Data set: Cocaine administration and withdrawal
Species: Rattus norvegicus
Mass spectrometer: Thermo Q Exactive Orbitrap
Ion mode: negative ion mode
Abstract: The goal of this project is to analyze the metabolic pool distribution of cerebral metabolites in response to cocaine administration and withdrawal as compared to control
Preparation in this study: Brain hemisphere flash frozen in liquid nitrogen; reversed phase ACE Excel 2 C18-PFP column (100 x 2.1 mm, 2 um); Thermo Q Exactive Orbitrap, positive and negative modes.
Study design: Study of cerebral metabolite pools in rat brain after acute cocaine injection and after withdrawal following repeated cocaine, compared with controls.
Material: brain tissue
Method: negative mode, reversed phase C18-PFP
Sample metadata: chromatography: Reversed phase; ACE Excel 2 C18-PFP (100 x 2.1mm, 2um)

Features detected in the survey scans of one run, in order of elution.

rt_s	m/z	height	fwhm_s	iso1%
336	795.7	2.1e4	2	-
336	539.5	2.0e4	2	-
336	895.5	2.0e4	2	-
336	667.4	1.8e4	5	-
336	519.4	1.7e4	6	-
336	87.0	1.3e4	4	-
336	949.1	1.2e4	5	-
336	397.4	9.3e3	3	-
336	907.5	5.1e4	2	-
336	231.3	4.5e4	3	20
336	327.3	4.0e4	2	-
336	629.9	3.7e4	2	-
336	792.4	3.7e4	3	-
336	661.4	3.3e4	4	-
336	576.3	3.1e4	1	-
336	337.2	2.7e4	3	-
336	129.1	2.7e4	1	-
336	686.7	2.6e4	2	-
336	906.0	2.6e4	5	-
336	522.5	2.2e4	4	-
336	385.4	2.2e4	5	-
336	265.3	1.8e4	2	-
336	654.4	1.7e4	2	-
336	369.3	1.5e4	5	-
336	951.5	1.5e4	3	-
336	352.4	1.5e4	4	-
336	671.3	1.4e4	3	-
336	863.0	1.1e4	5	-
336	861.8	1.1e4	1	-
336	730.1	5.1e4	2	57
336	631.1	4.4e4	4	-
336	736.5	3.4e4	3	-
336	323.2	3.1e4	3	-
336	304.2	3.1e4	2	-
336	662.0	2.8e4	2	-
336	773.8	2.5e4	2	-
336	776.6	2.4e4	2	-
336	441.3	2.2e4	4	-
336	750.4	1.9e4	2	-
336	898.8	1.9e4	1	-
336	821.3	1.8e4	3	-
336	185.2	1.6e4	2	-
336	925.2	1.6e4	5	-
336	611.8	1.6e4	3	-
336	101.1	1.2e4	5	-
336	790.5	1.0e4	2	-
336	229.2	7.3e3	3	-
337	591.4	4.9e4	2	-
337	848.2	2.7e4	6	-
337	547.7	2.7e4	2	-
337	894.5	2.0e4	2	-
337	402.4	1.9e4	3	-
337	549.4	1.8e4	1	-
337	916.8	1.7e4	4	-
337	841.4	7.2e3	3	-
337	487.4	6.2e3	3	-
337	225.2	4.0e4	2	25
337	951.8	2.6e4	2	-
337	981.7	2.4e4	3	-
337	765.6	2.0e4	6	-
337	859.3	1.6e4	5	-
337	783.3	1.4e4	4	-
337	537.1	1.3e4	3	-
337	963.4	1.3e4	2	-
337	371.2	1.2e4	2	-
337	684.9	1.2e4	2	-
337	552.2	1.2e4	2	-
338	857.3	3.1e4	1	-
338	688.5	2.7e4	3	-
338	820.2	2.5e4	7	-
338	472.0	1.6e4	2	-
338	823.3	1.3e4	5	-
338	839.7	9.7e3	8	-
338	854.1	6.6e3	5	-
338	904.2	3.3e4	2	-
338	956.4	3.0e4	3	-
338	886.6	3.0e4	5	-
338	877.6	2.6e4	7	-
338	667.2	1.7e4	4	-
338	415.1	1.6e4	3	-
338	864.5	1.5e4	1	-
338	854.6	1.4e4	5	-
338	387.3	1.4e4	2	-
338	745.7	1.2e4	6	-
338	926.2	1.1e4	5	-
338	741.7	7.7e3	3	-
338	546.1	7.1e3	3	-
338	986.7	6.1e3	2	-
338	884.5	4.8e4	5	-
338	502.4	4.8e4	2	39
338	462.2	2.8e4	2	-
338	755.2	2.2e4	2	-
338	641.6	1.8e4	4	-
338	660.6	1.6e4	2	-
338	938.3	1.6e4	7	-
338	942.3	1.4e4	2	52
338	113.0	1.4e4	3	-
338	682.2	1.4e4	3	-
338	393.5	1.3e4	4	-
338	681.6	1.2e4	3	-
338	498.4	1.1e4	4	-
338	622.5	1.1e4	3	-
338	775.9	1.0e4	3	-
338	437.5	9.8e3	5	-
338	460.3	8.9e3	4	-
338	975.1	7.1e3	5	-
338	353.5	6.5e3	4	-
339	583.9	4.3e4	2	21
339	890.2	4.1e4	5	43
339	461.3	3.9e4	2	48
339	641.1	3.8e4	3	37
339	348.5	2.9e4	3	-
339	271.3	2.4e4	2	-
339	373.3	2.1e4	2	-
339	831.1	1.7e4	2	-
339	653.3	1.6e4	3	-
339	656.1	1.4e4	2	-
339	377.2	1.3e4	2	-
339	928.4	1.3e4	6	-
339	657.0	1.2e4	2	-
339	673.3	1.0e4	4	-
339	780.5	9.5e3	3	-
339	455.5	9.1e3	4	-
339	987.9	8.5e3	3	-
339	264.3	7.3e3	4	-
339	837.6	4.2e4	7	-
339	220.2	4.2e4	2	-
339	930.5	3.1e4	4	-
339	887.8	1.9e4	3	-
339	350.2	1.9e4	2	-
339	401.4	1.9e4	4	-
339	657.9	1.6e4	3	-
339	726.4	1.5e4	2	-
339	858.4	1.5e4	6	-
339	802.3	1.5e4	4	-
339	341.2	1.1e4	4	-
339	849.7	1.1e4	3	-
339	896.2	9.5e3	2	-
339	714.7	9.3e3	3	-
339	978.3	7.4e3	4	-
340	993.2	3.3e4	2	49
340	638.3	2.1e4	3	61
340	953.3	1.7e4	4	92
340	984.6	1.5e4	2	-
340	689.6	1.4e4	3	-
340	804.5	1.0e4	5	-
340	159.1	8.8e3	4	-
340	123.1	8.8e3	4	-
340	968.4	6.4e3	3	-
340	407.3	4.4e4	3	32
340	410.2	1.7e4	2	-
340	687.3	1.7e4	2	-
340	806.1	1.5e4	3	-
340	727.5	1.4e4	4	-
340	825.6	9.6e3	5	-
340	513.3	8.5e3	3	-
340	379.7	7.9e3	2	-
340	637.7	3.9e4	2	-
340	538.3	2.7e4	3	54
340	575.6	2.7e4	2	-
340	558.0	2.0e4	2	-
340	518.4	1.9e4	3	-
340	838.6	1.8e4	5	-
340	528.2	1.6e4	2	-
340	629.4	1.6e4	2	-
340	735.0	1.3e4	3	-
340	651.6	1.2e4	4	-
340	996.4	1.2e4	3	-
340	824.5	1.1e4	3	-
340	95.0	9.5e3	4	-
340	487.3	9.4e3	2	-
340	919.7	9.1e3	4	-
340	512.6	8.5e3	2	-
340	933.3	7.1e3	5	-
341	945.2	3.5e4	3	64
341	293.3	1.7e4	2	-
341	663.9	1.6e4	4	-
341	381.7	1.4e4	5	-
341	729.8	1.2e4	4	-
341	736.6	1.2e4	4	-
341	313.3	1.0e4	5	-
341	954.1	1.0e4	3	-
341	907.3	1.0e4	2	-
341	898.2	8.0e3	5	-
341	530.2	7.6e3	4	-
341	708.8	7.2e3	3	-
341	807.9	7.0e3	2	-
341	614.4	6.6e3	5	-
341	738.4	6.4e3	4	-
341	327.3	3.7e4	2	26
341	535.6	2.3e4	3	-
341	916.3	2.2e4	4	-
341	660.9	2.0e4	3	-
341	972.6	2.0e4	5	-
341	685.7	1.9e4	2	-
341	931.5	1.8e4	2	-
341	937.9	1.4e4	5	-
341	912.3	1.3e4	2	71
341	927.4	1.0e4	5	-
341	720.6	9.8e3	6	-
341	772.6	9.4e3	6	-
341	861.5	9.1e3	3	-
341	935.6	8.8e3	2	86
341	968.0	8.2e3	4	-
341	397.8	7.5e3	2	-
341	850.5	6.3e3	5	-
342	900.6	3.8e4	3	-
342	601.5	1.7e4	3	-
342	663.6	1.6e4	2	-
342	433.3	1.6e4	3	-
342	983.7	1.5e4	5	-
342	721.5	1.2e4	3	58
342	883.3	1.1e4	6	-
342	742.5	1.0e4	4	-
342	523.4	1.0e4	7	-
342	860.3	1.0e4	7	-
342	783.9	8.6e3	4	-
342	263.3	8.6e3	2	-
342	524.5	7.9e3	2	-
342	353.2	6.6e3	3	-
342	748.5	6.0e3	7	-
342	245.3	4.3e4	2	19
342	944.0	1.4e4	4	-
342	940.2	1.4e4	4	-
342	680.8	1.3e4	3	-
342	627.7	1.2e4	2	-
342	492.4	1.1e4	4	-
342	415.5	8.0e3	2	-
342	270.3	7.3e3	5	-
342	814.6	6.7e3	2	-
342	583.9	4.2e4	4	33
342	888.2	2.6e4	5	-
342	356.5	9.3e3	4	-
342	449.7	8.3e3	3	-
342	735.5	8.1e3	5	-
342	423.5	6.5e3	2	-
342	869.6	6.1e3	6	-
343	899.5	3.0e4	3	-
343	563.1	2.8e4	4	-
343	324.8	2.7e4	3	-
343	500.4	2.5e4	4	-
343	536.3	2.1e4	4	-
343	419.3	1.5e4	2	-
343	679.3	1.4e4	4	-
343	816.2	1.1e4	3	-
343	791.6	9.4e3	4	-
343	650.5	8.5e3	3	-
343	575.7	4.4e4	2	55
343	543.7	4.2e4	3	-
343	347.4	3.7e4	5	-
343	252.4	2.3e4	4	-
343	449.5	2.2e4	2	-
343	418.4	2.1e4	2	-
343	668.3	1.4e4	4	-
343	537.1	1.2e4	4	-
343	762.4	1.0e4	2	-
343	547.5	1.0e4	2	-
343	705.5	9.8e3	2	-
343	919.2	9.3e3	3	-
343	319.5	8.9e3	3	-
343	187.2	7.1e3	4	-
343	320.5	6.6e3	2	-
344	406.9	3.5e4	4	-
344	385.4	1.9e4	2	-
344	115.0	1.9e4	10	-
344	656.7	1.8e4	3	-
344	765.8	1.5e4	4	-
344	809.8	1.4e4	3	-
344	719.6	1.3e4	6	-
344	541.6	1.3e4	4	-
344	233.2	1.3e4	3	-
344	840.6	1.2e4	2	-
344	880.2	1.1e4	4	-
344	788.0	8.5e3	2	-
344	358.3	7.6e3	6	-
344	261.2	6.9e3	6	-
344	610.4	6.4e3	5	-
344	710.9	5.0e4	3	42
344	349.1	4.6e4	2	-
344	519.5	2.3e4	2	-
344	645.2	2.0e4	3	-
344	542.4	2.0e4	3	-
344	637.1	1.9e4	3	-
344	457.5	1.4e4	3	-
344	534.5	9.3e3	3	-
344	733.3	8.8e3	2	-
344	201.1	8.8e3	2	-
344	431.3	8.0e3	7	-
344	138.1	6.7e3	2	-
344	710.6	4.0e4	3	41
344	574.1	3.7e4	2	-
344	588.3	3.4e4	2	31
344	457.3	2.4e4	4	-
344	960.5	1.5e4	2	-
344	626.3	1.4e4	4	-
344	473.4	1.4e4	7	-
344	576.2	1.3e4	2	-
344	544.8	1.2e4	3	-
344	105.0	6.6e3	5	-
344	557.8	6.5e3	2	-
344	702.7	6.0e3	2	-
345	997.3	4.3e4	2	57
345	693.4	2.0e4	2	-
345	773.6	2.0e4	5	-
345	731.2	1.9e4	4	59
345	578.5	1.5e4	3	-
345	851.1	1.4e4	3	-
345	809.0	7.5e3	2	-
345	671.7	6.5e3	4	-
345	466.4	4.0e4	4	-
345	556.2	2.3e4	2	-
345	685.4	1.7e4	3	-
345	657.6	1.3e4	7	-
345	682.2	1.1e4	2	-
345	667.2	1.0e4	5	-
345	691.5	9.1e3	3	-
345	985.5	8.7e3	2	-
345	465.4	8.3e3	2	-
345	807.6	7.8e3	3	-
345	700.4	7.3e3	4	-
345	343.5	6.0e3	3	-
346	550.2	3.5e4	2	28
346	434.4	2.8e4	2	-
346	435.6	2.7e4	2	47
346	849.5	2.5e4	2	-
346	658.5	2.0e4	4	-
346	501.4	2.0e4	5	-
346	496.5	1.9e4	2	41
346	706.8	1.6e4	2	-
346	881.8	1.4e4	2	-
346	383.1	1.4e4	2	-
346	707.8	1.4e4	4	-
346	769.6	1.2e4	4	-
346	402.6	9.2e3	4	-
346	642.9	8.8e3	4	-
346	169.1	8.3e3	11	-
346	538.7	7.6e3	6	-
346	775.7	7.5e3	5	-
346	91.0	4.7e4	2	-
346	685.7	4.1e4	6	36
346	459.4	3.9e4	4	45
346	373.2	3.4e4	2	-
346	662.9	3.1e4	3	-
346	405.2	3.0e4	3	-
346	554.2	3.0e4	2	-
346	271.3	2.7e4	2	-
346	602.4	2.5e4	2	-
346	821.6	2.2e4	2	-
346	416.5	1.9e4	3	-
346	387.2	1.8e4	2	-
346	712.5	1.8e4	4	-
346	135.0	1.5e4	5	-
346	655.0	1.5e4	3	-
346	701.7	1.4e4	2	-
346	966.5	1.4e4	3	-
346	722.1	1.3e4	2	-
346	692.8	1.3e4	1	-
346	400.4	1.2e4	4	-
346	677.9	1.1e4	5	-
346	597.8	9.9e3	4	-
346	189.2	9.6e3	2	-
346	161.1	9.0e3	6	-
346	599.3	7.9e3	3	-
346	438.7	7.5e3	4	-
346	672.4	7.1e3	2	-
346	355.6	6.1e3	3	-
346	750.9	3.9e4	2	44
346	417.2	2.8e4	3	-
346	327.2	2.5e4	2	-
346	421.4	2.4e4	3	-
346	926.7	2.0e4	4	-
346	751.5	1.7e4	3	-
346	871.3	1.6e4	2	67
346	656.9	1.5e4	2	-
346	437.4	1.5e4	6	-
346	821.0	1.4e4	3	56
346	727.5	1.4e4	2	-
346	934.7	1.2e4	4	75
346	864.2	1.2e4	3	60
346	499.0	1.2e4	2	-
346	669.6	9.8e3	2	-
346	688.4	9.4e3	2	-
346	673.9	9.2e3	4	-
346	467.3	8.7e3	10	-
346	758.5	8.2e3	3	-
346	598.5	7.7e3	5	-
346	474.4	6.9e3	4	-
346	765.0	6.8e3	3	-
346	215.1	6.7e3	5	-
346	159.1	6.0e3	4	-
347	926.1	2.9e4	4	-
347	313.0	2.5e4	3	-
347	917.6	2.0e4	2	-
347	637.6	1.9e4	5	50
347	415.3	1.5e4	3	-
347	687.9	1.5e4	4	-
347	791.6	1.5e4	3	-
347	423.3	1.3e4	4	-
347	994.6	1.2e4	2	-
347	900.2	1.1e4	4	-
